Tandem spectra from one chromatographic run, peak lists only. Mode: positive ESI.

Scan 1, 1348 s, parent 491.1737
ions:
- {mz: 283.119, intensity: 1.00}
- {mz: 312.155, intensity: 0.61}
- {mz: 311.150, intensity: 0.52}
- {mz: 284.127, intensity: 0.34}
- {mz: 256.128, intensity: 0.15}
- {mz: 285.124, intensity: 0.11}
- {mz: 271.123, intensity: 0.11}
- {mz: 282.127, intensity: 0.11}
- {mz: 278.121, intensity: 0.10}
- {mz: 226.086, intensity: 0.08}
- {mz: 239.099, intensity: 0.08}
- {mz: 296.139, intensity: 0.08}
- {mz: 300.111, intensity: 0.08}
- {mz: 267.136, intensity: 0.07}
- {mz: 215.097, intensity: 0.07}
- {mz: 254.079, intensity: 0.07}
- {mz: 184.080, intensity: 0.06}
- {mz: 307.155, intensity: 0.06}
- {mz: 279.114, intensity: 0.06}
- {mz: 181.064, intensity: 0.05}
- {mz: 255.120, intensity: 0.05}
- {mz: 240.098, intensity: 0.05}
- {mz: 231.986, intensity: 0.05}
- {mz: 377.128, intensity: 0.04}
- {mz: 294.150, intensity: 0.04}
- {mz: 253.063, intensity: 0.04}
- {mz: 437.118, intensity: 0.04}
- {mz: 325.873, intensity: 0.03}
- {mz: 241.085, intensity: 0.03}
- {mz: 285.282, intensity: 0.03}
- {mz: 325.936, intensity: 0.03}
- {mz: 315.115, intensity: 0.03}
- {mz: 187.061, intensity: 0.03}
- {mz: 283.213, intensity: 0.03}
- {mz: 256.088, intensity: 0.03}
- {mz: 312.690, intensity: 0.03}

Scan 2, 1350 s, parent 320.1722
ions:
- {mz: 100.049, intensity: 1.00}
- {mz: 117.072, intensity: 0.56}
- {mz: 154.980, intensity: 0.53}
- {mz: 147.078, intensity: 0.36}
- {mz: 109.973, intensity: 0.28}
- {mz: 144.909, intensity: 0.26}
- {mz: 202.911, intensity: 0.20}
- {mz: 133.069, intensity: 0.20}
- {mz: 133.089, intensity: 0.16}
- {mz: 306.866, intensity: 0.08}
- {mz: 127.046, intensity: 0.08}
- {mz: 267.128, intensity: 0.07}
- {mz: 103.991, intensity: 0.07}
- {mz: 252.741, intensity: 0.07}
- {mz: 304.035, intensity: 0.07}
- {mz: 275.085, intensity: 0.07}
- {mz: 261.989, intensity: 0.06}
- {mz: 308.212, intensity: 0.06}
- {mz: 136.168, intensity: 0.06}
- {mz: 122.907, intensity: 0.05}
- {mz: 180.941, intensity: 0.05}
- {mz: 125.858, intensity: 0.05}
- {mz: 189.922, intensity: 0.05}

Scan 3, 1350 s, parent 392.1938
ions:
- {mz: 100.048, intensity: 1.00}
- {mz: 319.117, intensity: 0.27}
- {mz: 176.096, intensity: 0.25}
- {mz: 205.099, intensity: 0.21}
- {mz: 150.053, intensity: 0.20}
- {mz: 142.074, intensity: 0.16}
- {mz: 106.950, intensity: 0.16}
- {mz: 293.154, intensity: 0.16}
- {mz: 100.116, intensity: 0.12}
- {mz: 269.801, intensity: 0.11}
- {mz: 180.870, intensity: 0.09}
- {mz: 250.885, intensity: 0.09}
- {mz: 211.111, intensity: 0.09}
- {mz: 281.078, intensity: 0.07}
- {mz: 103.037, intensity: 0.07}
- {mz: 260.795, intensity: 0.06}
- {mz: 250.918, intensity: 0.06}
- {mz: 392.189, intensity: 0.06}
- {mz: 236.766, intensity: 0.05}
- {mz: 143.089, intensity: 0.05}
- {mz: 295.009, intensity: 0.05}
- {mz: 101.970, intensity: 0.05}
- {mz: 273.178, intensity: 0.05}
- {mz: 191.193, intensity: 0.05}
- {mz: 209.882, intensity: 0.04}
- {mz: 265.867, intensity: 0.04}
- {mz: 355.009, intensity: 0.04}

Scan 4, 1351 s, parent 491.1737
ions:
- {mz: 283.123, intensity: 1.00}
- {mz: 311.148, intensity: 0.35}
- {mz: 312.162, intensity: 0.30}
- {mz: 284.120, intensity: 0.28}
- {mz: 269.139, intensity: 0.27}
- {mz: 166.096, intensity: 0.18}
- {mz: 239.062, intensity: 0.17}
- {mz: 353.182, intensity: 0.16}
- {mz: 239.093, intensity: 0.14}
- {mz: 228.110, intensity: 0.11}
- {mz: 314.151, intensity: 0.11}
- {mz: 215.064, intensity: 0.11}
- {mz: 313.156, intensity: 0.10}
- {mz: 125.018, intensity: 0.09}
- {mz: 255.136, intensity: 0.08}
- {mz: 126.040, intensity: 0.06}
- {mz: 238.109, intensity: 0.06}
- {mz: 252.060, intensity: 0.06}
- {mz: 303.098, intensity: 0.06}
- {mz: 279.858, intensity: 0.05}
- {mz: 265.099, intensity: 0.05}
- {mz: 219.119, intensity: 0.04}
- {mz: 226.081, intensity: 0.04}
- {mz: 296.865, intensity: 0.04}
- {mz: 268.130, intensity: 0.04}
- {mz: 282.110, intensity: 0.04}
- {mz: 219.140, intensity: 0.04}
- {mz: 159.057, intensity: 0.04}
- {mz: 331.095, intensity: 0.04}
- {mz: 278.204, intensity: 0.04}
- {mz: 313.247, intensity: 0.04}
- {mz: 299.816, intensity: 0.04}
- {mz: 145.039, intensity: 0.03}
- {mz: 313.304, intensity: 0.03}
- {mz: 254.273, intensity: 0.03}
- {mz: 283.212, intensity: 0.03}

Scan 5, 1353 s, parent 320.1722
ions:
- {mz: 100.048, intensity: 1.00}
- {mz: 190.076, intensity: 0.40}
- {mz: 120.049, intensity: 0.29}
- {mz: 184.895, intensity: 0.26}
- {mz: 202.894, intensity: 0.16}
- {mz: 120.990, intensity: 0.16}
- {mz: 161.136, intensity: 0.14}
- {mz: 116.980, intensity: 0.12}
- {mz: 220.931, intensity: 0.10}
- {mz: 307.137, intensity: 0.09}
- {mz: 100.093, intensity: 0.08}
- {mz: 121.015, intensity: 0.08}
- {mz: 156.888, intensity: 0.06}
- {mz: 104.061, intensity: 0.05}
- {mz: 100.012, intensity: 0.04}
- {mz: 239.013, intensity: 0.04}
- {mz: 148.158, intensity: 0.04}
- {mz: 159.907, intensity: 0.04}
- {mz: 175.144, intensity: 0.04}
- {mz: 203.226, intensity: 0.04}
- {mz: 147.822, intensity: 0.03}
- {mz: 272.316, intensity: 0.03}

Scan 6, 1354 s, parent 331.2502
ions:
- {mz: 145.101, intensity: 1.00}
- {mz: 105.072, intensity: 0.96}
- {mz: 109.100, intensity: 0.89}
- {mz: 111.082, intensity: 0.69}
- {mz: 121.094, intensity: 0.40}
- {mz: 106.069, intensity: 0.37}
- {mz: 117.067, intensity: 0.34}
- {mz: 110.949, intensity: 0.32}
- {mz: 147.118, intensity: 0.32}
- {mz: 119.087, intensity: 0.32}
- {mz: 155.078, intensity: 0.31}
- {mz: 133.109, intensity: 0.27}
- {mz: 129.031, intensity: 0.25}
- {mz: 221.171, intensity: 0.14}
- {mz: 103.053, intensity: 0.12}
- {mz: 107.082, intensity: 0.12}
- {mz: 141.021, intensity: 0.12}
- {mz: 269.188, intensity: 0.11}
- {mz: 157.203, intensity: 0.08}
- {mz: 256.828, intensity: 0.08}
- {mz: 259.265, intensity: 0.07}
- {mz: 111.024, intensity: 0.07}
- {mz: 107.120, intensity: 0.06}
- {mz: 145.170, intensity: 0.06}
- {mz: 116.964, intensity: 0.06}
- {mz: 245.881, intensity: 0.06}
- {mz: 258.719, intensity: 0.05}
- {mz: 328.763, intensity: 0.05}
- {mz: 115.871, intensity: 0.05}
- {mz: 227.750, intensity: 0.05}
- {mz: 184.913, intensity: 0.04}

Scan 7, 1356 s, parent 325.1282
ions:
- {mz: 202.909, intensity: 1.00}
- {mz: 114.990, intensity: 0.63}
- {mz: 220.917, intensity: 0.60}
- {mz: 176.879, intensity: 0.45}
- {mz: 140.950, intensity: 0.45}
- {mz: 105.068, intensity: 0.34}
- {mz: 109.104, intensity: 0.29}
- {mz: 149.958, intensity: 0.27}
- {mz: 107.081, intensity: 0.21}
- {mz: 146.103, intensity: 0.16}
- {mz: 184.900, intensity: 0.15}
- {mz: 119.084, intensity: 0.15}
- {mz: 115.081, intensity: 0.14}
- {mz: 180.931, intensity: 0.09}
- {mz: 154.068, intensity: 0.07}
- {mz: 161.879, intensity: 0.06}
- {mz: 115.147, intensity: 0.06}
- {mz: 107.108, intensity: 0.06}
- {mz: 192.885, intensity: 0.06}
- {mz: 203.072, intensity: 0.05}
- {mz: 107.049, intensity: 0.05}
- {mz: 200.016, intensity: 0.05}
- {mz: 116.032, intensity: 0.05}
- {mz: 313.064, intensity: 0.05}
- {mz: 135.045, intensity: 0.04}
- {mz: 205.240, intensity: 0.04}
- {mz: 200.810, intensity: 0.04}
- {mz: 286.905, intensity: 0.04}
- {mz: 176.985, intensity: 0.04}

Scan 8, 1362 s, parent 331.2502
ions:
- {mz: 105.067, intensity: 1.00}
- {mz: 107.085, intensity: 0.98}
- {mz: 119.088, intensity: 0.57}
- {mz: 131.083, intensity: 0.54}
- {mz: 109.063, intensity: 0.50}
- {mz: 135.117, intensity: 0.49}
- {mz: 109.097, intensity: 0.36}
- {mz: 129.073, intensity: 0.33}
- {mz: 121.101, intensity: 0.31}
- {mz: 181.097, intensity: 0.22}
- {mz: 145.099, intensity: 0.20}
- {mz: 209.847, intensity: 0.19}
- {mz: 107.047, intensity: 0.12}
- {mz: 111.083, intensity: 0.11}
- {mz: 133.103, intensity: 0.11}
- {mz: 136.925, intensity: 0.10}
- {mz: 179.922, intensity: 0.09}
- {mz: 177.137, intensity: 0.08}
- {mz: 117.070, intensity: 0.08}
- {mz: 108.098, intensity: 0.08}
- {mz: 134.104, intensity: 0.07}
- {mz: 149.097, intensity: 0.07}
- {mz: 161.086, intensity: 0.07}
- {mz: 214.857, intensity: 0.07}
- {mz: 143.096, intensity: 0.06}
- {mz: 134.895, intensity: 0.05}
- {mz: 186.916, intensity: 0.05}
- {mz: 300.281, intensity: 0.04}
- {mz: 136.048, intensity: 0.04}
- {mz: 101.101, intensity: 0.04}
- {mz: 298.886, intensity: 0.04}
- {mz: 107.144, intensity: 0.04}
- {mz: 128.072, intensity: 0.03}
- {mz: 149.056, intensity: 0.03}
- {mz: 306.934, intensity: 0.03}
- {mz: 133.827, intensity: 0.03}

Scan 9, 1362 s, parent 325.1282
ions:
- {mz: 123.078, intensity: 1.00}
- {mz: 140.953, intensity: 0.81}
- {mz: 139.036, intensity: 0.59}
- {mz: 132.906, intensity: 0.46}
- {mz: 184.897, intensity: 0.39}
- {mz: 141.072, intensity: 0.33}
- {mz: 115.869, intensity: 0.25}
- {mz: 188.923, intensity: 0.22}
- {mz: 105.034, intensity: 0.17}
- {mz: 166.962, intensity: 0.16}
- {mz: 138.955, intensity: 0.14}
- {mz: 163.088, intensity: 0.14}
- {mz: 131.086, intensity: 0.12}
- {mz: 202.908, intensity: 0.10}
- {mz: 109.023, intensity: 0.09}
- {mz: 100.040, intensity: 0.06}
- {mz: 200.931, intensity: 0.06}
- {mz: 194.868, intensity: 0.06}
- {mz: 113.011, intensity: 0.05}
- {mz: 220.937, intensity: 0.05}
- {mz: 126.114, intensity: 0.05}
- {mz: 100.967, intensity: 0.05}
- {mz: 284.737, intensity: 0.05}
- {mz: 306.335, intensity: 0.05}
- {mz: 109.066, intensity: 0.05}
- {mz: 160.944, intensity: 0.05}
- {mz: 129.153, intensity: 0.05}

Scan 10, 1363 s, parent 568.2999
ions:
- {mz: 100.045, intensity: 1.00}
- {mz: 145.098, intensity: 0.79}
- {mz: 283.047, intensity: 0.34}
- {mz: 358.714, intensity: 0.28}
- {mz: 252.928, intensity: 0.25}
- {mz: 380.829, intensity: 0.24}
- {mz: 115.080, intensity: 0.18}
- {mz: 140.075, intensity: 0.15}
- {mz: 324.832, intensity: 0.14}
- {mz: 327.993, intensity: 0.13}
- {mz: 217.090, intensity: 0.13}
- {mz: 148.038, intensity: 0.10}
- {mz: 375.195, intensity: 0.09}
- {mz: 117.015, intensity: 0.09}
- {mz: 436.806, intensity: 0.08}
- {mz: 231.101, intensity: 0.08}
- {mz: 246.887, intensity: 0.07}
- {mz: 486.895, intensity: 0.06}
- {mz: 480.312, intensity: 0.06}
- {mz: 281.016, intensity: 0.05}
- {mz: 373.322, intensity: 0.05}
- {mz: 263.763, intensity: 0.05}
- {mz: 399.690, intensity: 0.05}
- {mz: 358.785, intensity: 0.05}
- {mz: 365.844, intensity: 0.05}
- {mz: 435.671, intensity: 0.05}
- {mz: 205.132, intensity: 0.05}
- {mz: 209.882, intensity: 0.05}

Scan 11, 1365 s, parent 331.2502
ions:
- {mz: 107.083, intensity: 1.00}
- {mz: 105.071, intensity: 0.54}
- {mz: 119.087, intensity: 0.43}
- {mz: 107.047, intensity: 0.40}
- {mz: 117.070, intensity: 0.28}
- {mz: 122.085, intensity: 0.22}
- {mz: 143.086, intensity: 0.22}
- {mz: 109.099, intensity: 0.19}
- {mz: 131.086, intensity: 0.19}
- {mz: 124.084, intensity: 0.17}
- {mz: 135.119, intensity: 0.17}
- {mz: 123.084, intensity: 0.15}
- {mz: 108.090, intensity: 0.14}
- {mz: 152.952, intensity: 0.13}
- {mz: 115.055, intensity: 0.13}
- {mz: 121.102, intensity: 0.10}
- {mz: 153.069, intensity: 0.09}
- {mz: 133.105, intensity: 0.07}
- {mz: 121.061, intensity: 0.07}
- {mz: 128.063, intensity: 0.07}
- {mz: 145.100, intensity: 0.07}
- {mz: 147.119, intensity: 0.07}
- {mz: 128.870, intensity: 0.07}
- {mz: 268.854, intensity: 0.07}
- {mz: 171.125, intensity: 0.07}
- {mz: 125.097, intensity: 0.06}
- {mz: 163.146, intensity: 0.06}
- {mz: 148.174, intensity: 0.06}
- {mz: 160.112, intensity: 0.05}
- {mz: 149.112, intensity: 0.05}
- {mz: 173.153, intensity: 0.05}
- {mz: 267.811, intensity: 0.05}
- {mz: 115.093, intensity: 0.05}
- {mz: 131.970, intensity: 0.04}
- {mz: 103.055, intensity: 0.04}
- {mz: 106.078, intensity: 0.04}

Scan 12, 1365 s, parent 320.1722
ions:
- {mz: 296.241, intensity: 1.00}
- {mz: 100.050, intensity: 0.82}
- {mz: 184.897, intensity: 0.50}
- {mz: 202.913, intensity: 0.22}
- {mz: 159.081, intensity: 0.21}
- {mz: 188.920, intensity: 0.17}
- {mz: 269.943, intensity: 0.15}
- {mz: 220.920, intensity: 0.13}
- {mz: 278.154, intensity: 0.11}
- {mz: 125.054, intensity: 0.11}
- {mz: 134.994, intensity: 0.10}
- {mz: 100.134, intensity: 0.08}
- {mz: 174.871, intensity: 0.07}
- {mz: 202.956, intensity: 0.07}
- {mz: 242.990, intensity: 0.06}
- {mz: 306.205, intensity: 0.05}
- {mz: 161.147, intensity: 0.05}
- {mz: 258.222, intensity: 0.04}
- {mz: 130.883, intensity: 0.04}
- {mz: 129.942, intensity: 0.04}

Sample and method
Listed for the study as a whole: mouse, rat, dog, Homo sapiens
Mass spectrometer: 6530 QTOF
Material: liver microsomes
Time: 4 hours
Project: sildenafil 5 species in vitro 4 hours data.
